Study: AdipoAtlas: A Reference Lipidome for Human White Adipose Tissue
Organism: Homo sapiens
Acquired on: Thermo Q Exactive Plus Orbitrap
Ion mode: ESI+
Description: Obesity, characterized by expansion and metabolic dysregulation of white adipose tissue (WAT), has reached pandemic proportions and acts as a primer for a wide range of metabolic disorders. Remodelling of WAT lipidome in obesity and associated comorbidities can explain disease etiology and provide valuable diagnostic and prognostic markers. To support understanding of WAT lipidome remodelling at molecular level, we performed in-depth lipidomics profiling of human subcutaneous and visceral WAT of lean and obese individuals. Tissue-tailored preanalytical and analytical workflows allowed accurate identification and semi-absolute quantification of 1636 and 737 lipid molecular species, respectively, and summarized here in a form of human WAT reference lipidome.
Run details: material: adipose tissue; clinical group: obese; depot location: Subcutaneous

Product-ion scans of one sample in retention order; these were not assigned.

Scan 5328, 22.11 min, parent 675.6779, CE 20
m/z|Rel. Int.
57.034|12
59.050|100
81.071|6
87.045|10
99.081|6
101.097|6
115.076|16
115.087|41
117.091|78
118.095|6
133.086|9
157.123|8
175.133|34
176.136|7
233.175|24
234.180|5
265.253|6
269.718|5
379.333|62
393.347|11
397.342|22
577.214|6

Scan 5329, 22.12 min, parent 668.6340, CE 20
m/z|Rel. Int.
57.034|6
59.050|32
71.102|100
78.941|6
101.097|6
117.091|19
133.086|6
175.133|11
194.210|5
199.133|33
215.129|8
233.174|7
318.174|6
409.340|7
426.378|6
433.315|5

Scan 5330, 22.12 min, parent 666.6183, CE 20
m/z|Rel. Int.
57.035|10
59.050|100
60.053|8
87.044|6
89.060|11
101.097|5
115.076|14
115.087|6
117.091|63
118.095|11
159.138|5
175.134|31
233.175|19
496.271|7
497.273|24
498.278|25
552.336|7
553.335|32
554.337|47
609.402|15
610.403|71

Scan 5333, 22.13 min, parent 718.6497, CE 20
m/z|Rel. Int.
57.034|21
59.050|100
87.045|8
89.060|4
99.081|8
101.060|6
101.097|9
108.086|11
115.076|21
117.091|54
133.086|7
137.107|8
157.122|14
166.128|7
175.133|41
233.175|30
291.215|8
485.906|5
568.989|5
577.522|23
631.943|6
642.111|4

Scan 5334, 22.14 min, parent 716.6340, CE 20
m/z|Rel. Int.
57.035|8
59.050|58
89.060|16
101.060|100
103.076|7
108.086|6
115.076|10
117.091|31
133.086|17
175.133|14
177.112|8
233.176|9
299.154|7
305.777|7
369.352|12
575.500|10
589.147|6

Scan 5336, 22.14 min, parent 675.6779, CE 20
m/z|Rel. Int.
57.035|17
59.050|100
60.053|7
87.044|7
99.081|7
101.097|7
115.076|21
115.087|47
117.091|83
118.095|10
175.133|44
176.136|10
233.176|23
265.255|6
275.233|6
283.944|5
379.332|64
393.349|10
397.342|30
488.350|6

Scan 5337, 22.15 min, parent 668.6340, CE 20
m/z|Rel. Int.
57.044|24
59.050|92
117.091|60
175.132|23
199.133|100
215.128|44
273.171|22
283.265|26
298.053|24
298.354|20
311.295|21
364.247|22
369.298|27
370.998|21
387.862|24
395.316|25
424.651|23
440.712|23
463.018|25

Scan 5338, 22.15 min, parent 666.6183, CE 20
m/z|Rel. Int.
57.034|6
59.050|91
67.001|5
71.102|100
99.081|7
107.030|6
115.076|10
117.091|52
118.095|13
133.086|8
175.133|30
176.136|5
200.801|7
233.175|18
367.286|6
450.777|7
497.275|17
498.276|18
553.336|41
554.339|51
609.397|19
610.402|54

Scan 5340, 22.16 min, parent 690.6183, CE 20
m/z|Rel. Int.
57.035|7
59.050|69
87.045|15
89.060|8
91.948|7
99.081|12
115.076|14
117.091|34
129.102|68
130.107|9
133.086|8
171.138|25
175.134|25
233.175|9
376.341|10
393.347|69
394.351|100
411.359|30
412.361|44
530.163|7
599.146|8

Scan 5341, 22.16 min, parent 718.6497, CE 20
m/z|Rel. Int.
57.035|19
59.050|100
87.045|13
89.060|5
99.081|13
101.097|12
108.086|13
108.105|5
115.076|21
117.091|58
133.086|5
137.107|9
157.123|9
159.137|5
166.128|5
175.133|43
184.073|6
217.007|4
233.176|26
479.688|5
488.156|5
577.518|21

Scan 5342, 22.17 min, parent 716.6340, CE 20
m/z|Rel. Int.
57.034|10
59.050|46
81.072|7
89.060|20
89.116|9
101.060|100
115.076|8
117.091|32
133.087|20
134.044|7
159.102|9
175.133|18
177.113|14
233.175|12
288.683|8
438.793|8
522.428|8
575.505|19
619.178|9

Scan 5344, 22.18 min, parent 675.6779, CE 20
m/z|Rel. Int.
57.035|11
59.050|100
99.081|10
101.097|11
115.076|17
115.087|46
117.091|78
118.095|8
133.087|11
175.119|8
175.133|41
176.137|9
233.175|16
236.128|8
379.332|69
397.343|23
495.581|8

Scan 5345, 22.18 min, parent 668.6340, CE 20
m/z|Rel. Int.
51.049|19
59.050|93
117.091|30
127.931|20
175.133|32
184.183|19
199.133|100
215.128|25
253.243|22
355.184|22
519.463|22
567.869|22

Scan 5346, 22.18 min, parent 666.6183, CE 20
m/z|Rel. Int.
59.050|100
89.060|12
115.076|14
117.092|81
118.095|11
175.133|39
189.053|9
296.961|10
485.457|11
497.271|35
498.274|23
552.336|9
553.336|42
554.341|75
606.145|11
609.392|26
610.400|89

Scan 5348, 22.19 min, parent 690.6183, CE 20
m/z|Rel. Int.
59.050|45
89.060|14
115.076|14
117.091|29
129.102|61
130.107|11
133.086|12
155.082|9
160.891|8
171.138|27
175.133|19
233.175|15
288.268|8
291.215|9
351.293|8
376.342|13
393.348|83
394.351|100
411.358|42
412.360|51
690.628|10

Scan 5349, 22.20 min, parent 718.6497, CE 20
m/z|Rel. Int.
57.035|15
58.076|7
59.050|100
77.896|7
87.044|12
92.889|7
101.060|8
101.097|14
108.086|12
115.076|18
117.091|58
133.085|7
157.122|12
166.128|9
175.133|31
233.175|20
291.219|15
469.332|8
536.378|7
540.003|8
577.520|24
713.799|7

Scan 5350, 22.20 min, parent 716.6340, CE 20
m/z|Rel. Int.
59.050|37
89.060|12
101.060|100
117.091|23
133.086|18
175.133|15
177.112|12
221.139|7
233.175|14
250.860|9

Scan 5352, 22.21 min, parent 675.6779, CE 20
m/z|Rel. Int.
59.050|100
99.081|9
115.087|56
117.092|83
175.133|30
176.136|11
233.175|12
260.192|8
361.322|11
369.007|8
379.333|66
397.343|28

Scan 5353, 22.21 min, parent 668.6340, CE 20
m/z|Rel. Int.
59.050|29
117.092|25
121.137|22
135.085|20
183.903|22
198.057|20
199.133|100
215.128|56
216.083|20
233.178|24
470.881|24
498.682|27
571.656|26
605.360|27

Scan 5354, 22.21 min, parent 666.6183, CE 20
m/z|Rel. Int.
57.034|18
59.050|100
74.942|13
115.076|13
117.092|63
175.133|27
186.082|13
233.175|16
311.296|10
466.391|12
497.273|33
498.277|31
552.323|13
553.336|34
554.339|87
610.401|94
616.294|13

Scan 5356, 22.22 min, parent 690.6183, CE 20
m/z|Rel. Int.
59.050|35
71.100|100
71.104|40
99.031|9
117.091|23
124.081|8
129.103|64
130.105|8
133.085|13
171.138|34
175.133|15
203.762|9
233.175|14
268.122|8
330.808|8
356.201|8
393.348|72
394.303|12
394.351|88
404.036|9
411.357|30
412.362|47

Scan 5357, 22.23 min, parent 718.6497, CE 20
m/z|Rel. Int.
54.033|8
57.034|17
59.050|100
87.045|16
101.060|11
101.096|10
108.086|13
117.091|55
126.869|9
175.133|27
233.175|21
280.812|10
577.516|23

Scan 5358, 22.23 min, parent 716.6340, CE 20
m/z|Rel. Int.
59.050|21
89.060|18
101.060|100
108.110|7
117.092|14
120.070|7
133.086|15
175.133|16
177.113|12
240.070|9
253.748|10
270.731|7
337.667|7
393.070|8

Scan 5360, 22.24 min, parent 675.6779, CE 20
m/z|Rel. Int.
57.035|7
57.050|10
59.050|100
59.960|8
115.076|22
115.087|41
117.091|79
118.094|15
153.049|8
175.133|32
233.175|18
379.333|69
397.343|26
411.356|9

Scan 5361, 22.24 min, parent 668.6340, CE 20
m/z|Rel. Int.
82.872|28
117.091|37
133.922|30
133.952|33
160.920|30
175.132|45
199.133|100
215.129|45
225.888|33

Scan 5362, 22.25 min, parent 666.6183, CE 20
m/z|Rel. Int.
57.035|12
59.050|74
117.092|33
135.180|10
175.133|18
179.143|10
181.090|10
233.176|11
240.729|10
327.985|9
383.099|10
466.389|12
497.272|40
498.278|33
553.339|70
554.339|77
609.404|18
610.400|100

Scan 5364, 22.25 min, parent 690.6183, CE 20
m/z|Rel. Int.
59.050|37
89.060|20
115.077|13
117.091|28
129.102|67
171.139|43
175.134|13
393.348|97
394.351|100
411.359|45
412.363|51

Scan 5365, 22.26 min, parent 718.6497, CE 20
m/z|Rel. Int.
51.913|5
57.034|13
59.050|58
59.903|6
71.098|24
71.103|100
81.086|8
87.045|9
101.097|10
104.109|7
108.086|6
115.076|19
117.091|36
175.133|28
233.175|12
313.856|7
470.266|7
529.014|7
577.521|11
603.352|8

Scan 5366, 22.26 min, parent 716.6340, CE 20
m/z|Rel. Int.
59.050|31
79.018|7
80.115|7
89.060|16
101.060|100
117.091|20
133.086|23
175.133|13
233.175|8
341.831|10
370.397|8
453.430|10
456.106|9

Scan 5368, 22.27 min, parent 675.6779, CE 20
m/z|Rel. Int.
59.050|100
115.075|15
115.087|61
117.091|92
175.133|43
233.175|16
305.881|12
379.332|78
393.345|17
397.342|35
411.360|14
445.936|10
524.561|11
531.407|10
534.243|11
584.874|10
618.515|12
642.628|11
642.734|10

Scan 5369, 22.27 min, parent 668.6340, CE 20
m/z|Rel. Int.
59.050|53
74.036|26
181.791|30
185.821|30
199.132|100
215.128|28
227.197|37
271.811|29
322.807|32
536.188|39
633.930|37

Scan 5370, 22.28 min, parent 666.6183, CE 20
m/z|Rel. Int.
59.050|93
73.030|13
87.894|14
117.091|42
117.100|16
172.991|14
175.133|17
219.009|15
225.196|12
245.199|16
311.295|14
388.146|13
497.273|38
498.276|20
553.336|80
554.336|92
609.395|29
610.400|100

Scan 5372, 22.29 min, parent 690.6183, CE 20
m/z|Rel. Int.
59.050|26
115.076|17
117.091|15
129.102|69
133.087|13
171.138|36
376.341|11
390.382|13
393.349|94
394.351|100
411.357|24
412.359|56
501.402|11
569.979|12
596.429|12

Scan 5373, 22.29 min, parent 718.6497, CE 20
m/z|Rel. Int.
59.050|100
87.045|16
87.978|12
99.081|15
108.086|15
115.076|20
117.091|44
175.133|43
233.176|41
265.146|12
577.521|32
662.810|19

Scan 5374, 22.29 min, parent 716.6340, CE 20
m/z|Rel. Int.
59.050|12
71.102|100
72.984|6
83.069|6
89.061|7
95.927|5
101.060|61
117.092|11
133.086|13
177.112|9
244.993|5
436.081|6
552.940|6
558.867|6

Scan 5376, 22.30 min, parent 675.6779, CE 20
m/z|Rel. Int.
59.050|100
106.064|13
115.087|61
117.091|83
118.095|22
133.087|13
175.133|41
176.136|15
191.922|13
265.253|13
282.094|14
379.332|93
397.343|37
559.095|13

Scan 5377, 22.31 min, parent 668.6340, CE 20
m/z|Rel. Int.
115.076|23
117.091|26
199.133|100
215.129|44
354.133|22
485.944|23

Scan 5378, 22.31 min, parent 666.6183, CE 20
m/z|Rel. Int.
59.050|100
117.091|71
175.132|32
416.152|13
497.271|35
498.276|17
553.338|58
554.338|96
609.393|26
610.404|84

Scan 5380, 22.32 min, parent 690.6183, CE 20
m/z|Rel. Int.
59.050|24
89.061|8
117.091|19
129.102|55
133.086|15
166.127|10
171.138|25
172.989|7
219.762|8
312.382|8
393.347|63
394.351|100
411.358|31
412.360|39
480.694|10
517.928|10

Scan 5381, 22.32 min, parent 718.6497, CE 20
m/z|Rel. Int.
57.034|12
59.050|100
99.081|12
115.076|14
117.091|55
118.095|12
175.133|20
278.889|12
560.519|15
577.514|34

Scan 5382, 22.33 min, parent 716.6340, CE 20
m/z|Rel. Int.
59.050|27
101.060|100
117.091|16
133.086|19
146.193|10
159.101|11
177.113|13
566.782|10
575.507|10

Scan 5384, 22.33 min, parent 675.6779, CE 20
m/z|Rel. Int.
59.050|96
115.087|68
117.091|100
118.095|21
138.899|12
175.133|36
214.952|13
238.026|13
241.959|13
355.362|16
361.320|18
379.331|84
397.344|18
603.341|12
664.175|13

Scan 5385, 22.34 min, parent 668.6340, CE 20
m/z|Rel. Int.
59.050|36
65.060|33
133.142|34
199.133|100
215.127|57
351.838|34

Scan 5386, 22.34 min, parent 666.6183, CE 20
m/z|Rel. Int.
59.050|92
101.097|12
115.076|19
117.092|66
170.998|13
175.133|27
233.175|17
327.025|15
497.271|30
498.277|27
553.336|51
554.335|84
609.402|23
610.402|100
615.346|16

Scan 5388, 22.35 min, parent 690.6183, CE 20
m/z|Rel. Int.
59.050|31
70.996|12
89.060|11
117.092|15
129.102|58
133.087|14
146.887|10
171.138|36
393.347|55
394.351|100
411.359|40
412.361|42
537.669|10

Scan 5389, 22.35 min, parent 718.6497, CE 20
m/z|Rel. Int.
55.918|14
59.050|100
89.060|15
101.060|30
101.098|17
115.076|19
117.091|43
175.133|21
179.097|15
233.173|16
333.260|17
577.523|21
693.148|21

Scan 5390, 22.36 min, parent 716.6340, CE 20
m/z|Rel. Int.
53.050|9
59.050|37
76.930|8
89.060|19
93.908|8
95.048|9
101.060|100
117.092|24
133.086|16
159.102|9
175.133|12
702.481|13

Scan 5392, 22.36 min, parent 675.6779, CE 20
m/z|Rel. Int.
59.050|44
63.918|5
71.102|100
99.081|7
115.076|6
115.087|25
117.091|45
118.095|6
175.133|23
176.136|7
233.175|8
343.244|6
379.332|50
393.348|6
397.343|12
461.476|5

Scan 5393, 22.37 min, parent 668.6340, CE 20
m/z|Rel. Int.
59.050|60
67.047|31
120.040|27
142.895|29
185.806|32
199.134|100
212.245|31
215.128|36
484.344|31

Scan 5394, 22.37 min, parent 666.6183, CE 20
m/z|Rel. Int.
59.050|100
93.919|14
117.091|53
175.133|28
272.151|15
360.256|16
497.272|28
498.273|26
553.336|71
554.338|99
609.400|31
610.400|95
612.331|15

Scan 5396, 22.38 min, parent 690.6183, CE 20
m/z|Rel. Int.
59.050|28
73.029|11
117.091|18
129.102|81
171.138|43
175.133|13
205.807|12
268.327|13
393.347|92
394.351|100
411.359|32
412.360|51
512.063|12
646.818|12

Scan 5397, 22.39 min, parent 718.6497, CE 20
m/z|Rel. Int.
50.921|15
57.035|20
59.050|100
62.032|14
62.897|15
87.045|22
101.060|19
117.091|67
133.087|15
150.997|15
175.133|26
199.236|17
209.871|15
233.175|30
253.266|16
372.418|15
555.549|16
577.523|19
645.598|17

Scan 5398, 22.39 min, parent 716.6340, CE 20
m/z|Rel. Int.
59.050|30
63.087|8
98.950|10
100.102|8
101.060|100
117.092|20
133.086|20
175.133|11
177.112|14
219.241|9
319.734|8
445.213|9

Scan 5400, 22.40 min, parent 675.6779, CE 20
m/z|Rel. Int.
59.050|89
115.076|26
115.087|66
117.091|100
118.094|15
168.219|11
175.133|33
233.175|16
367.347|11
379.332|90
379.440|13
393.349|23
397.342|40

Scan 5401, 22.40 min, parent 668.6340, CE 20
m/z|Rel. Int.
59.050|19
70.963|9
71.099|82
71.104|100
171.199|10
199.133|45
205.096|11
215.128|22
283.262|16
462.725|14
498.863|11
611.929|12

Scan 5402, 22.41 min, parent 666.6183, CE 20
m/z|Rel. Int.
59.050|89
60.054|13
79.960|14
115.076|17
117.091|67
175.133|22
367.279|13
496.265|13
497.275|30
498.276|29
553.336|49
554.339|100
577.655|15
609.397|28
610.402|100

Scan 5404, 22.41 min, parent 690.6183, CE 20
m/z|Rel. Int.
57.034|10
57.068|9
59.050|31
69.906|9
110.022|9
117.091|22
129.102|63
130.105|13
133.086|13
154.194|9
155.082|13
171.138|32
175.133|14
206.946|11
393.348|67
394.352|100
411.359|49
412.362|27
522.300|12

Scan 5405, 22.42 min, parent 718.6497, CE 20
m/z|Rel. Int.
57.034|29
58.942|18
59.050|100
87.045|26
101.096|25
115.076|28
117.091|66
159.139|20
175.133|60
204.154|18
233.177|24
301.060|16
398.268|19
577.519|37
634.291|19

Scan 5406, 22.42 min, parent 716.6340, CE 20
m/z|Rel. Int.
59.050|26
87.045|10
89.060|19
101.060|100
105.087|9
117.091|10
133.086|34
159.100|8
175.133|12
177.114|13
205.246|8
569.463|11
648.992|12

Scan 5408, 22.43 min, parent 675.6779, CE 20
m/z|Rel. Int.
57.035|12
59.050|100
115.075|13
115.087|52
117.091|80
128.024|9
164.141|9
175.133|33
176.136|11
233.175|15
234.178|10
328.079|11
379.331|73
397.345|34

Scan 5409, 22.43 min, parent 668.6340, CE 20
m/z|Rel. Int.
59.050|44
117.091|40
199.133|100
209.169|22
215.128|47
355.807|24
371.394|22
475.717|23
502.325|25
570.472|23

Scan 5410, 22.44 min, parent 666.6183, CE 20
m/z|Rel. Int.
59.050|45
68.916|7
71.098|13
71.103|100
87.033|8
117.091|25
140.150|8
175.133|19
194.881|6
233.173|7
323.354|7
367.283|9
447.055|7
468.117|6
497.270|13
498.277|15
552.331|8
553.335|24
554.339|38
609.398|10
610.399|52

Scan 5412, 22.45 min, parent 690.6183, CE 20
m/z|Rel. Int.
59.050|60
117.091|20
129.103|53
165.930|10
171.138|36
175.133|18
255.966|10
332.194|10
376.339|13
393.349|69
394.352|100
411.358|29
412.362|51
690.618|12
